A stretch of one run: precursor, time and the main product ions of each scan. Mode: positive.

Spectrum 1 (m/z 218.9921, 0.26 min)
60-100%	144.0783, 90.9622
25-60%	82.9317, 162.0249
5-25%	218.9884, 160.0105, 104.0886, 145.0797, 159.0409, 178.9160, 129.0575, 150.9782, 125.0172, 159.0233, 164.0025, 80.9347, 122.0603, 173.9853

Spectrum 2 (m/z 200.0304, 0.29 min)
60-100%	200.0298, 80.9436, 82.9405
5-25%	140.0609
0-5%	138.8954, 102.0868, 131.9959

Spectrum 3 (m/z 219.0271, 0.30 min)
60-100%	144.1024
25-60%	85.0296
5-25%	162.0505, 191.0428, 177.0614, 159.0619, 179.1229, 114.0904, 157.0777, 144.1248, 202.9946, 84.0450, 118.0872, 102.0597, 159.0267, 183.1111, 217.1354, 135.9934, 138.0928
0-5%	127.0396, 158.1516

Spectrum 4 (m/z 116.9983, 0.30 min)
60-100%	116.9977
0-5%	112.9052

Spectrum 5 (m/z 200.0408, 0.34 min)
60-100%	200.0408
5-25%	80.9476, 82.9448
0-5%	106.0256, 113.0223, 138.9041, 141.0792, 85.0322, 164.0313, 84.9525, 115.0583, 156.9849, 153.0845, 154.0103, 158.9763, 152.9344, 162.9948, 140.0676, 140.9050, 113.9645, 164.8686, 82.0629, 132.0024, 186.1875, 187.8572

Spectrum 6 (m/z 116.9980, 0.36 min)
60-100%	116.9981
0-5%	102.8648, 100.0416, 98.9833, 81.0600, 96.0453

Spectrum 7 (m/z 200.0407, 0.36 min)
60-100%	200.0409
25-60%	82.9449
5-25%	80.9478, 131.9994
0-5%	141.1146, 140.9020, 159.9687, 113.9668, 110.9085, 83.0205, 111.0626, 177.9994, 140.0721, 153.0052, 131.0200, 135.0914, 198.0820, 132.0932

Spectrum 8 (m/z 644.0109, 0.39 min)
60-100%	644.0093
25-60%	203.0511, 135.0039
5-25%	200.0384, 164.9201, 210.0499, 226.0474, 169.0550, 191.0399, 212.9781, 156.9451, 178.0560, 180.8955, 196.0006, 176.0654, 355.8892, 114.0900, 176.0283, 273.0635, 494.8382, 221.0689, 112.8981, 396.7569, 611.0540, 184.0671, 244.8582, 249.9927, 353.0203

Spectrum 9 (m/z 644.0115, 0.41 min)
60-100%	644.0117
5-25%	203.0519, 226.0480, 164.9218, 174.0182, 200.0363, 135.0076, 282.8365, 149.0173, 169.0998, 259.9958, 96.9225, 184.9792
0-5%	605.8611, 80.9459, 164.0278, 306.8645, 374.7508, 374.9977, 226.0773, 280.1043, 316.8277, 461.0570, 388.9590, 454.6636, 474.8390, 194.0697, 226.0229

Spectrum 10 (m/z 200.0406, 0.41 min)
60-100%	200.0405
25-60%	82.9453, 80.9459
5-25%	106.0258, 113.0031, 179.0238, 117.9888, 86.9632, 108.0440, 141.1089, 111.9685, 132.0034, 164.9177, 177.0247, 84.9292, 113.0207, 153.9974

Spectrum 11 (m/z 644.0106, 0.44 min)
60-100%	644.0087
25-60%	203.0525
5-25%	164.9211, 162.0488, 200.0406, 149.0184, 234.9754, 226.0431, 355.9888, 238.9637, 311.0304, 424.0328, 96.9195, 236.9816, 267.0629, 537.4599, 87.1103, 345.0877, 409.9261, 440.7297, 467.8834, 172.9287, 251.2828, 174.0100, 191.0369, 217.0702, 296.9256, 484.8853

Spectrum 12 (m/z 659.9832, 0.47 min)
60-100%	203.0531
25-60%	659.9858, 200.0436, 198.8622, 204.0578, 234.9832
5-25%	220.0412, 196.8637, 164.9259, 161.0130, 345.9842, 350.8954, 194.0778, 279.8202, 364.9197, 156.0760, 185.0216, 191.0364, 198.0818, 592.8900, 149.0203, 174.8253, 408.9946, 116.9467, 350.9724, 156.9454, 302.1309, 302.9072

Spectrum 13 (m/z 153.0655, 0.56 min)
60-100%	95.0153
25-60%	153.0654
5-25%	136.0385, 111.0353, 139.0174, 81.0294, 110.0698, 125.0039, 84.0227, 141.0033, 150.0116, 89.0586
0-5%	135.9418

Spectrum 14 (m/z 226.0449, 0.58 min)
60-100%	132.1026
25-60%	86.0967
5-25%	226.0435, 133.1058, 87.0993, 208.0600, 151.9375, 120.0781, 167.1116, 76.0771, 189.1044, 211.0544, 165.9226, 196.0846, 185.0369
0-5%	126.0074, 202.9949, 112.9604, 143.0155, 165.0062, 132.0686, 177.1317

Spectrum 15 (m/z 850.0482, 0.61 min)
60-100%	808.0008
5-25%	809.0002, 675.9725, 389.9120, 447.9117, 809.0414, 289.0248, 523.8968, 449.1579, 630.0162, 810.0258, 212.9115, 396.0841, 563.7905, 683.1985, 227.0769, 558.0615, 655.9825, 705.8033, 164.9173, 373.1101, 409.9909, 193.9498, 320.9203, 344.9373, 519.9203, 592.2525, 619.9340

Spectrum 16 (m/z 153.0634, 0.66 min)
60-100%	95.0152, 153.0661
5-25%	150.0123, 98.9777, 94.9847, 80.9916, 110.0083, 134.9843, 133.9257, 92.9015, 111.0840, 113.9640, 125.0624

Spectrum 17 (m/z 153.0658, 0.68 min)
60-100%	153.0633, 95.0173
5-25%	139.0182, 124.1557, 88.0379, 88.9681, 97.0633, 109.0640, 109.0999, 128.9221

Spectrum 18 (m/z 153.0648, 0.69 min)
60-100%	95.0157
25-60%	153.0658
5-25%	141.0037, 113.9643, 111.0643, 112.0112, 115.9588, 110.0696, 135.0762, 134.0983, 136.0352, 133.9276, 124.9990, 92.0396, 137.0926, 110.0158, 108.0448, 74.9729, 131.9998

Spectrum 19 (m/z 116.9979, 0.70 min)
60-100%	116.9954
25-60%	99.0452
5-25%	100.9976, 113.0428, 94.0002

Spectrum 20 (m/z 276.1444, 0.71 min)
60-100%	276.1465
25-60%	230.1373, 161.0683, 231.1371
5-25%	258.1379, 220.0939, 243.9047, 171.1263, 190.0789, 86.0845, 96.9223, 166.1203, 212.9597, 212.1234, 230.8870, 130.0502, 154.1179, 225.0305, 124.0183, 213.1271, 144.9929, 195.1201, 261.0906, 133.1129, 258.9635, 143.9579, 168.9881, 220.9675

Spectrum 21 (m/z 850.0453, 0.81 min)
60-100%	808.0027
5-25%	534.4764, 203.0546, 850.0432, 266.9314, 242.0501, 509.5231, 579.8633, 391.0197, 523.9508, 614.0485, 80.9478, 249.0652, 319.9265, 208.0261, 723.0950, 318.8443, 543.9741, 484.8896, 340.1071, 385.0186, 487.1618, 631.8386, 345.1105, 809.9852, 165.9494, 469.8817, 630.9561

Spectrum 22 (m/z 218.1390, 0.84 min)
60-100%	218.1357
5-25%	101.0624, 151.1107, 159.9764, 85.0244, 137.9864, 125.9880, 137.0956, 159.0659, 144.1031, 201.0094, 176.0129, 130.9626, 151.0824, 184.0965, 191.9836, 157.0478, 136.9607, 161.0205, 174.0607, 189.9697, 202.1135, 160.9918, 175.0031

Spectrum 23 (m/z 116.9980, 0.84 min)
60-100%	116.9960
5-25%	102.9438

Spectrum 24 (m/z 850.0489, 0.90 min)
60-100%	808.0035
25-60%	850.0439
5-25%	247.0112, 677.0237, 451.9443, 359.9043, 248.9189, 161.9454, 317.9821, 643.9519, 146.0592, 232.9283, 398.9417, 615.7254, 756.7702, 254.9632, 337.9431, 558.9891, 561.1237, 148.9639, 238.9133, 409.0316, 809.9882, 227.9233, 301.0393, 471.9654, 205.0599, 319.9362

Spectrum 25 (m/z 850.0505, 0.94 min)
60-100%	807.9930
25-60%	850.0457
5-25%	808.9974, 563.9763, 676.9879, 238.0517, 178.9109, 200.9134, 203.0577, 257.9492, 313.9408, 359.9531, 790.0009, 809.9633, 543.9475, 356.8967, 668.0533, 809.0392, 320.8926, 101.0045, 229.9195, 655.9641, 159.0291, 299.8865, 368.9102, 243.9827, 247.9350, 391.9193

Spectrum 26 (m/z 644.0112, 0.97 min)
60-100%	644.0136
5-25%	509.8697, 493.9168, 243.9901, 573.0153, 192.0019, 203.0540, 495.9726, 268.0105, 268.0547, 350.0681, 420.0234, 135.0058, 412.0817, 426.8168, 555.9131, 404.8944, 635.0966, 122.1501, 308.0418, 300.9938, 331.0946
0-5%	529.9200

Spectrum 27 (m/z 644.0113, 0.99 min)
60-100%	644.0072
5-25%	203.0537, 210.0513, 492.8991, 141.0546, 447.8433, 161.0211, 304.0761, 468.1004, 325.9705, 348.9076, 524.9963, 432.7784, 207.0501, 527.7216, 416.8401, 464.9326, 612.6982, 509.1565
0-5%	536.8956, 550.7676

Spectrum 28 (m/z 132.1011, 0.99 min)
60-100%	86.0978
25-60%	132.1012
5-25%	103.0550, 87.0993, 75.9900, 84.9505

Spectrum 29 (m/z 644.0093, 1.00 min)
60-100%	644.0129
5-25%	477.0424, 188.0703, 532.0740, 179.0626, 426.9315, 248.0878, 481.8433, 343.9996, 166.0892, 296.9845, 290.9984, 459.0564, 282.1638, 340.2145, 535.9690, 308.9968, 617.9891, 519.0157, 424.8845

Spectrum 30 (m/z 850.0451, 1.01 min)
60-100%	807.9976
25-60%	850.0471
5-25%	227.0896, 210.9726, 319.9340, 682.9221, 695.9957, 228.1318, 466.0493, 458.9280, 729.0013, 422.8882, 505.9256, 203.0480, 672.4082, 291.0706, 698.9323, 631.8951, 618.0198, 205.8570, 270.9214, 327.9802, 204.0584, 246.9196, 431.9467, 768.7610, 809.0375, 730.3695

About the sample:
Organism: Homo sapiens
MS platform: maXis 4G
Preparation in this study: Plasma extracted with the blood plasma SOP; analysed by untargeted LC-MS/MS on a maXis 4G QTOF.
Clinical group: healthy
Material: blood plasma
Study: Nobel twin study blood plasma
Repository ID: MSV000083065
